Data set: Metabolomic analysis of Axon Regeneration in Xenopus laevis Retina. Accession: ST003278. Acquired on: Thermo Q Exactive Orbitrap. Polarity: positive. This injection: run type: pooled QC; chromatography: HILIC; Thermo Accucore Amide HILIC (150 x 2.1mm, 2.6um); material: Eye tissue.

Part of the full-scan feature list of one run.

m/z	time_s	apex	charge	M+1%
312.2885	794	2.9e4	1	19
113.1073	797	1.4e5	-	-
144.9817	797	1.2e5	-	-
125.1071	797	4.6e4	-	-
74.0969	798	3.5e5	-	-
352.1811	798	2.2e5	1	24
279.0923	798	2.2e5	1	16
102.0915	798	1.7e5	-	-
86.0967	798	1.3e5	-	-
324.1499	798	9.2e4	1	21
215.1247	798	7.4e4	-	-
226.9507	798	3.7e4	-	-
240.1797	798	3.2e4	-	-
332.3298	799	2.5e5	1	25
298.3093	799	2.3e5	1	18
273.1662	799	2.1e5	1	13
304.2987	799	1.8e5	1	19
282.3145	799	1.6e5	1	16
146.1171	799	1.5e5	1	8
256.2989	799	1.5e5	1	17
217.1039	799	1.3e5	1	9
263.0879	799	9.8e4	1	20
353.1440	799	9.7e4	1	29
313.1973	799	9.7e4	1	15
337.1451	799	9.1e4	1	21
261.1299	799	8.7e4	-	-
118.1225	799	8.7e4	1	6
300.3249	799	8.6e4	1	20
167.1537	799	8.5e4	1	10
155.1440	799	8.2e4	-	-
305.1559	799	7.7e4	-	-
132.1016	799	6.7e4	-	-
255.1557	799	6.1e4	1	13
125.1071	799	5.8e4	-	-
360.3610	799	5.7e4	1	37
349.1819	799	4.8e4	-	-
277.1131	799	4.6e4	-	-
296.2937	799	4.6e4	1	21
130.1587	799	4.2e4	-	-
139.1226	799	4.0e4	1	12
196.2053	799	4.0e4	1	12
202.1795	799	4.0e4	1	17
331.2078	799	3.9e4	-	-
116.1069	799	3.4e4	-	-
346.3091	799	3.3e4	1	22
493.3117	799	3.2e4	1	28
537.3378	799	2.9e4	1	28
88.1123	801	3.1e5	1	8
102.1278	801	2.6e5	1	8
83.0607	801	8.9e4	1	7
95.0606	801	5.4e4	-	-
79.9901	801	4.5e4	-	-
106.0457	801	3.4e4	-	-
113.1073	801	2.2e5	1	6
203.1748	801	1.3e5	1	11
111.0916	801	7.8e4	1	6
87.1001	801	7.8e4	-	-
103.0948	801	6.3e4	-	-
100.1122	801	6.1e4	-	-
105.1041	801	4.1e4	-	-
119.1178	801	3.7e4	-	-
123.0789	801	3.3e4	-	-
97.0762	801	3.2e4	-	-
74.0969	805	3.9e5	-	-
83.0607	805	2.9e4	-	-
88.1124	808	4.2e5	-	-
346.3091	808	3.0e4	-	-
113.1073	810	2.0e5	1	6
102.1278	811	2.7e5	1	6
298.3093	811	1.9e5	1	19
332.3298	811	1.9e5	1	26
304.2987	811	1.4e5	1	23
146.1171	811	1.4e5	1	8
282.3144	811	1.3e5	1	17
273.1661	811	1.3e5	1	12
203.1747	811	1.3e5	1	13
256.2988	811	1.2e5	1	17
83.0607	811	1.1e5	-	-
75.1002	811	1.0e5	-	-
263.0879	811	8.1e4	-	-
300.3249	811	7.7e4	-	-
87.1001	811	7.6e4	-	-
217.1039	811	7.5e4	1	9
167.1537	811	7.3e4	1	13
353.1439	811	7.0e4	1	28
111.0916	811	6.8e4	-	-
118.1225	811	6.8e4	1	7
79.9901	811	5.9e4	-	-
313.1972	811	5.5e4	1	14
95.0606	811	5.4e4	-	-
360.3610	811	5.3e4	1	27
125.1071	811	5.2e4	-	-
337.1450	811	5.0e4	1	19
261.1299	811	4.9e4	1	12
215.1247	811	4.8e4	1	12
100.1122	811	4.7e4	1	8
305.1558	811	4.2e4	1	12
296.2937	811	3.9e4	1	15
255.1557	811	3.5e4	1	16
277.1130	811	3.4e4	-	-
139.1225	811	3.3e4	1	11
116.1069	811	3.3e4	1	8
119.1177	811	3.2e4	-	-
81.0451	811	3.0e4	-	-
97.0762	811	2.9e4	-	-
123.0789	811	2.9e4	-	-
88.1124	812	3.7e5	1	6
352.1810	816	2.8e5	1	25
279.0922	816	2.5e5	1	18
298.3093	816	2.5e5	1	18
332.3298	816	2.3e5	1	25
113.1072	816	1.7e5	1	10
273.1661	816	1.6e5	1	13
203.1747	816	1.4e5	-	-
324.1499	816	1.2e5	1	21
217.1039	816	1.0e5	1	8
263.0879	816	9.6e4	1	20
300.3249	816	9.5e4	1	17
155.1439	816	9.3e4	1	7
353.1439	816	8.8e4	1	23
125.1071	816	7.3e4	1	9
215.1247	816	6.9e4	1	9
337.1450	816	5.8e4	1	20
360.3610	816	5.7e4	1	27
277.1130	816	5.1e4	1	19
296.2936	816	5.1e4	1	21
130.1587	816	4.8e4	-	-
261.1299	816	4.8e4	1	14
139.1225	816	4.5e4	1	10
305.1558	816	4.5e4	1	16
255.1557	816	4.3e4	1	16
240.1796	816	3.8e4	-	-
193.1329	816	3.6e4	-	-
153.1381	816	3.4e4	-	-
346.3090	816	3.4e4	1	23
576.4084	816	3.2e4	1	27
312.2884	816	2.9e4	1	24
202.1794	816	2.9e4	-	-
102.1278	817	3.5e5	1	6
146.1171	817	2.0e5	1	8
304.2986	817	1.6e5	1	23
282.3144	817	1.6e5	1	19
256.2988	817	1.5e5	1	15
87.1001	817	1.2e5	-	-
111.0916	817	1.1e5	1	7
167.1537	817	1.0e5	1	8
118.1225	817	1.0e5	1	6
132.1016	817	9.8e4	1	9
95.0606	817	9.8e4	-	-
103.0948	817	9.5e4	1	8
100.1122	817	7.4e4	-	-
116.1069	817	5.3e4	-	-
105.1040	817	4.8e4	-	-
89.1157	817	4.4e4	-	-
97.0762	817	4.1e4	-	-
119.1177	817	4.0e4	-	-
108.0808	817	3.8e4	-	-
144.9817	819	1.4e5	-	-
94.0653	819	4.1e4	1	13
123.0789	819	3.7e4	-	-
105.1104	821	2.3e5	-	-
79.9901	821	5.2e4	-	-
83.0607	822	9.4e4	-	-
104.1085	822	5.5e4	-	-
81.0451	822	3.2e4	-	-
155.1439	828	9.7e4	-	-
279.0922	830	2.8e5	1	19
146.9798	830	1.0e5	-	-
240.1796	830	4.2e4	-	-
296.2421	830	3.5e4	-	-
118.0861	830	3.0e4	-	-
113.1072	831	3.7e5	1	6
352.1810	831	2.6e5	1	24
298.3093	831	2.5e5	1	19
332.3298	831	2.3e5	1	24
146.1171	831	2.1e5	1	8
203.1747	831	1.9e5	1	10
111.0916	831	1.8e5	1	7
304.2986	831	1.7e5	1	21
282.3144	831	1.5e5	1	22
273.1661	831	1.4e5	1	12
256.2988	831	1.4e5	1	18
324.1499	831	1.2e5	1	21
132.1016	831	1.1e5	-	-
263.0879	831	1.0e5	1	20
118.1225	831	1.0e5	1	6
167.1537	831	9.7e4	1	11
300.3249	831	9.2e4	1	20
125.1071	831	9.0e4	1	6
95.0606	831	8.7e4	-	-
353.1439	831	8.5e4	1	27
217.1039	831	8.0e4	1	9
360.3609	831	6.1e4	1	30
313.1972	831	5.6e4	1	17
130.1587	831	5.4e4	1	10
116.1069	831	5.2e4	-	-
277.1130	831	5.1e4	1	25
97.0762	831	5.0e4	-	-
105.1040	831	4.9e4	-	-
261.1299	831	4.9e4	-	-
